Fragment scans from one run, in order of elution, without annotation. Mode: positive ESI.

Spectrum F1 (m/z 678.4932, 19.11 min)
{"MZ": [110.110, 123.081, 123.120, 151.146, 173.079, 190.992, 259.145, 268.263, 287.153, 537.484, 538.491, 539.493, 591.280, 635.268], "RelativeIntensity": [11, 11, 8, 8, 12, 8, 9, 9, 10, 100, 33, 13, 13, 9]}

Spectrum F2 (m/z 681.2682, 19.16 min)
{"MZ": [109.100, 151.146, 240.234, 299.253, 495.278, 537.488, 538.488, 540.486, 545.269, 591.275, 635.257, 636.263, 679.455, 681.275], "RelativeIntensity": [5, 5, 5, 8, 5, 33, 29, 5, 7, 23, 5, 5, 6, 100]}

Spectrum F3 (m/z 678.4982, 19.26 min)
{"MZ": [137.133, 145.088, 169.136, 173.081, 190.992, 288.156, 299.251, 310.307, 313.270, 537.487, 538.494, 539.474, 591.294, 675.280], "RelativeIntensity": [8, 6, 6, 5, 7, 6, 7, 6, 15, 100, 31, 7, 5, 6]}

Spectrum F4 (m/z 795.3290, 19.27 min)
{"MZ": [115.097, 136.075, 144.078, 263.078, 310.154, 335.135, 351.233, 401.228, 448.172, 555.027, 661.344, 683.338, 749.333, 795.340], "RelativeIntensity": [8, 7, 7, 8, 8, 7, 8, 9, 7, 7, 8, 7, 10, 100]}

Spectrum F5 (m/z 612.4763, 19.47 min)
{"MZ": [97.028, 114.052, 132.066, 191.177, 209.187, 226.215, 322.233, 323.240, 340.245, 341.247, 358.259, 359.267, 609.448, 610.464], "RelativeIntensity": [13, 18, 35, 11, 32, 13, 100, 34, 97, 17, 29, 14, 12, 13]}

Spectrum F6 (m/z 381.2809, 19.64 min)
{"MZ": [136.074, 149.999, 190.989, 192.111, 225.158, 234.111, 235.118, 263.139, 279.175, 291.173, 308.201, 336.230, 337.230, 379.252], "RelativeIntensity": [12, 9, 10, 10, 17, 31, 9, 15, 23, 74, 23, 100, 24, 9]}

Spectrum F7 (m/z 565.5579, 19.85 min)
{"MZ": [212.975, 281.295, 282.280, 283.283, 284.010, 284.296, 299.307, 300.305, 309.327, 310.310, 311.315, 327.335, 349.106, 403.258], "RelativeIntensity": [19, 14, 100, 28, 7, 10, 27, 6, 24, 68, 15, 28, 7, 8]}

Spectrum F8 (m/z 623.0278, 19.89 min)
{"MZ": [289.943, 331.951, 351.960, 393.969, 413.977, 415.971, 455.984, 457.976, 475.991, 477.989, 540.006, 541.010, 558.014, 623.032], "RelativeIntensity": [9, 8, 8, 16, 14, 16, 20, 6, 18, 30, 93, 11, 28, 100]}

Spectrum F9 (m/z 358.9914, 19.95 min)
{"MZ": [101.067, 140.987, 168.985, 184.056, 184.979, 190.991, 194.959, 201.075, 212.975, 213.978, 281.208, 289.131, 313.163, 314.208], "RelativeIntensity": [6, 8, 6, 5, 8, 18, 11, 5, 100, 8, 5, 7, 5, 6]}

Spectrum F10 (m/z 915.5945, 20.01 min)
{"MZ": [190.988, 212.971, 299.256, 300.261, 327.286, 328.292, 342.033, 402.953, 551.505, 552.505, 645.350, 674.376, 913.637, 915.600], "RelativeIntensity": [4, 5, 12, 6, 8, 7, 3, 6, 5, 9, 7, 4, 3, 100]}

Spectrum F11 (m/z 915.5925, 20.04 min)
{"MZ": [190.993, 212.974, 299.257, 300.259, 327.289, 328.295, 402.964, 551.508, 552.510, 645.341, 647.339, 673.368, 748.483, 915.602], "RelativeIntensity": [6, 6, 6, 6, 8, 6, 7, 6, 5, 8, 3, 3, 4, 100]}

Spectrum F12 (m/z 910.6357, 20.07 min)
{"MZ": [145.051, 190.995, 212.976, 299.259, 300.263, 327.286, 328.289, 402.958, 551.505, 552.510, 553.523, 592.949, 761.493, 762.506], "RelativeIntensity": [9, 6, 12, 100, 23, 82, 10, 20, 65, 32, 10, 19, 9, 15]}

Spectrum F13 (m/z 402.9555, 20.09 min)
{"MZ": [139.113, 190.994, 194.959, 212.975, 230.989, 239.088, 281.001, 283.260, 291.992, 297.185, 302.998, 333.010, 400.312, 402.959], "RelativeIntensity": [9, 9, 19, 100, 10, 8, 11, 9, 9, 8, 10, 10, 16, 23]}

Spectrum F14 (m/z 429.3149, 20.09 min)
{"MZ": [129.100, 189.015, 190.087, 191.000, 210.997, 212.976, 215.981, 294.163, 298.162, 368.251, 370.166, 382.188, 427.303, 429.319], "RelativeIntensity": [3, 4, 3, 5, 4, 8, 4, 4, 4, 3, 4, 4, 23, 100]}

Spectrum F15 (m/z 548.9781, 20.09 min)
{"MZ": [97.065, 140.993, 165.166, 190.996, 212.976, 269.151, 271.112, 281.006, 402.959, 403.294, 403.971, 546.302, 546.380, 547.343], "RelativeIntensity": [9, 10, 9, 21, 80, 9, 8, 11, 100, 9, 11, 20, 11, 13]}

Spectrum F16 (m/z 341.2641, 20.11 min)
{"MZ": [125.100, 168.985, 173.061, 194.164, 194.962, 212.975, 216.921, 217.051, 229.122, 290.202, 297.162, 298.181, 325.268, 341.263], "RelativeIntensity": [12, 14, 7, 8, 9, 31, 8, 8, 8, 7, 10, 9, 11, 100]}

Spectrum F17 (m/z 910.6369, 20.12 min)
{"MZ": [145.043, 212.976, 299.258, 300.258, 327.287, 328.292, 402.962, 551.507, 552.498, 553.502, 592.955, 645.342, 762.503, 764.521], "RelativeIntensity": [10, 17, 100, 21, 72, 20, 38, 69, 31, 9, 24, 9, 14, 9]}

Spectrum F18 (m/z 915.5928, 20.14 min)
{"MZ": [190.994, 211.147, 212.972, 299.254, 327.290, 328.289, 402.962, 552.513, 592.937, 645.352, 646.335, 673.364, 822.490, 915.600], "RelativeIntensity": [2, 1, 4, 4, 3, 4, 7, 3, 2, 7, 2, 2, 1, 100]}

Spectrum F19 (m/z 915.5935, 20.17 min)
{"MZ": [190.999, 322.974, 326.056, 327.289, 328.300, 402.956, 552.507, 592.948, 594.945, 645.342, 646.359, 673.391, 674.385, 915.601], "RelativeIntensity": [2, 2, 2, 2, 2, 4, 3, 2, 2, 6, 3, 2, 2, 100]}

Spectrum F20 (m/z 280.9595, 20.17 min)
{"MZ": [119.007, 120.076, 123.036, 140.988, 168.987, 184.131, 187.114, 194.962, 212.973, 213.983, 215.082, 222.231, 240.153, 279.076], "RelativeIntensity": [9, 7, 8, 19, 11, 8, 7, 25, 100, 7, 7, 8, 7, 10]}

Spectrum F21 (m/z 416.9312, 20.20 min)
{"MZ": [168.985, 190.990, 194.967, 212.975, 213.979, 230.980, 234.955, 280.963, 331.201], "RelativeIntensity": [7, 7, 13, 100, 11, 5, 11, 14, 3]}

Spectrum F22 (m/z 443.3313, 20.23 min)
{"MZ": [131.009, 164.994, 175.033, 178.112, 212.974, 251.028, 296.151, 315.189, 357.207, 398.260, 399.218, 402.832, 441.332, 443.333], "RelativeIntensity": [8, 4, 7, 5, 14, 7, 5, 4, 4, 5, 4, 4, 5, 100]}

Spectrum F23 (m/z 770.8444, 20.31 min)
{"MZ": [158.963, 226.951, 227.959, 294.937, 362.931, 430.917], "RelativeIntensity": [14, 100, 6, 5, 20, 13]}

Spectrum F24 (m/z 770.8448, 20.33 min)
{"MZ": [158.965, 226.951, 227.955, 294.943, 362.930, 430.917, 498.909], "RelativeIntensity": [15, 100, 5, 5, 20, 14, 4]}

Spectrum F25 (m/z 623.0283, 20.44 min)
{"MZ": [212.973, 216.923, 226.951, 280.962, 348.955, 393.967, 411.981, 415.975, 455.983, 475.995, 477.993, 540.007, 558.017, 623.031], "RelativeIntensity": [43, 23, 13, 86, 24, 21, 11, 11, 13, 27, 45, 97, 44, 100]}

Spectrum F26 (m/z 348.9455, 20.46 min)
{"MZ": [97.099, 140.993, 153.090, 181.047, 194.958, 212.974, 213.977, 214.978, 243.084, 280.955, 298.975, 307.027, 346.352, 347.316], "RelativeIntensity": [4, 14, 4, 5, 6, 100, 5, 3, 3, 8, 3, 4, 4, 3]}

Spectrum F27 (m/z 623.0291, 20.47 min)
{"MZ": [212.974, 280.961, 331.952, 348.947, 351.967, 393.971, 415.971, 455.989, 475.992, 477.988, 540.007, 541.009, 558.018, 623.031], "RelativeIntensity": [31, 47, 9, 22, 10, 19, 15, 16, 19, 35, 78, 9, 25, 100]}

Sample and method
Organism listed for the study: Colostethus panamansis
Instrument: maXis
Study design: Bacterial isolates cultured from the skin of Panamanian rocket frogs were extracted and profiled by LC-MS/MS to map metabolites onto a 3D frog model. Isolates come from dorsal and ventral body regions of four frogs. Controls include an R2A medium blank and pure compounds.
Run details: medium: R2A broth; extract: ethyl acetate; setting: ventral skin
Title: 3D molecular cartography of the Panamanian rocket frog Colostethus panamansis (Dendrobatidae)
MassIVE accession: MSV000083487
